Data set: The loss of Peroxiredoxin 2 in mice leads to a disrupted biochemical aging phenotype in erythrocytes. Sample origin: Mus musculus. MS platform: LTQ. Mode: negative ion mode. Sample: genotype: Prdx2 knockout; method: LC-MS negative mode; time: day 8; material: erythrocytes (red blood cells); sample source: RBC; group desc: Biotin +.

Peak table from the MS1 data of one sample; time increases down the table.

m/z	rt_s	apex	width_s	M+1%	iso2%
749.4	324	2.1e3	7	-	-
389.1	325	1.0e4	4	-	-
497.2	325	7.1e3	4	-	-
235.2	325	6.8e3	3	-	-
178.2	325	6.6e3	3	-	-
451.4	325	6.0e3	6	-	-
458.2	325	5.1e3	3	-	-
812.6	325	5.0e3	2	-	-
220.4	325	4.9e3	3	-	-
663.7	325	4.8e3	2	-	-
476.4	325	4.6e3	8	-	-
524.3	325	3.7e3	4	-	-
708.3	325	3.5e3	4	-	-
725.5	325	3.1e3	4	-	-
848.1	325	2.8e3	3	-	-
238.3	325	2.7e3	7	-	-
514.4	325	1.1e4	2	-	-
653.4	325	1.1e4	2	41	-
355.3	325	9.5e3	6	-	-
387.1	325	7.0e3	5	-	-
546.4	325	6.8e3	5	-	-
388.1	325	5.7e3	2	-	-
737.7	325	5.2e3	4	-	-
488.3	325	5.1e3	4	-	-
870.3	325	5.1e3	4	-	-
651.7	325	5.1e3	4	-	-
376.4	325	4.3e3	4	-	-
608.5	325	4.2e3	4	-	-
697.2	325	3.9e3	2	-	-
700.5	325	3.4e3	2	-	-
610.4	325	3.1e3	3	-	-
348.4	326	1.2e4	3	-	-
448.4	326	9.7e3	3	-	-
520.0	326	5.5e3	4	-	-
695.5	326	5.3e3	2	-	-
245.3	326	4.7e3	5	-	-
750.5	326	4.5e3	6	-	-
380.4	326	3.9e3	4	-	-
857.6	326	3.9e3	2	-	-
751.5	326	3.6e3	7	-	-
688.2	326	3.5e3	2	-	-
463.0	326	3.4e3	3	-	-
672.3	326	3.1e3	2	-	-
797.6	326	2.6e3	4	-	-
440.3	326	1.1e4	3	-	-
167.2	326	8.0e3	8	-	-
432.3	326	7.1e3	3	-	-
367.5	326	6.9e3	3	-	-
505.3	326	6.8e3	9	-	-
438.4	326	6.7e3	7	-	-
360.6	326	6.1e3	1	-	-
766.5	326	4.9e3	5	-	-
362.5	326	4.8e3	9	-	-
501.4	326	4.6e3	7	-	-
877.7	326	3.8e3	6	-	-
887.2	326	3.1e3	4	-	-
742.2	326	2.8e3	2	-	-
457.3	326	9.7e3	7	-	-
441.3	326	9.4e3	5	-	-
337.4	326	8.8e3	3	-	-
459.3	326	7.6e3	3	-	-
421.2	326	7.5e3	3	-	-
709.2	326	6.7e3	4	41	-
645.6	326	6.7e3	9	-	-
495.4	326	5.2e3	8	-	-
226.3	326	4.0e3	4	-	-
736.5	326	4.0e3	5	-	-
837.3	326	2.6e3	5	-	-
692.4	326	2.3e3	2	-	-
419.7	327	9.7e3	12	-	-
386.5	327	8.0e3	4	-	-
374.6	327	7.8e3	2	-	-
637.0	327	6.2e3	3	-	-
194.2	327	4.6e3	4	-	-
670.3	327	4.1e3	4	-	-
511.3	327	3.2e3	2	-	-
703.9	327	3.0e3	2	-	-
477.2	327	8.8e3	4	-	-
471.3	327	8.1e3	5	-	-
435.3	327	6.1e3	3	-	-
393.4	327	6.1e3	8	-	-
443.5	327	4.3e3	8	-	-
224.2	327	2.5e3	6	-	-
336.5	327	2.4e3	2	-	-
414.1	328	1.2e4	3	-	-
459.6	328	6.8e3	2	-	-
415.1	328	6.4e3	4	-	-
416.4	328	5.2e3	11	-	-
861.6	328	3.8e3	2	-	-
450.4	328	3.5e3	3	-	-
370.3	328	2.9e3	4	-	-
442.1	328	9.2e3	3	-	-
500.2	328	8.6e3	4	-	-
635.5	328	6.4e3	5	-	-
554.3	328	4.6e3	4	-	-
578.2	328	4.3e3	3	-	-
763.6	328	4.2e3	3	-	-
563.5	328	4.0e3	10	-	-
544.5	328	3.6e3	4	-	-
384.4	328	3.5e3	2	-	-
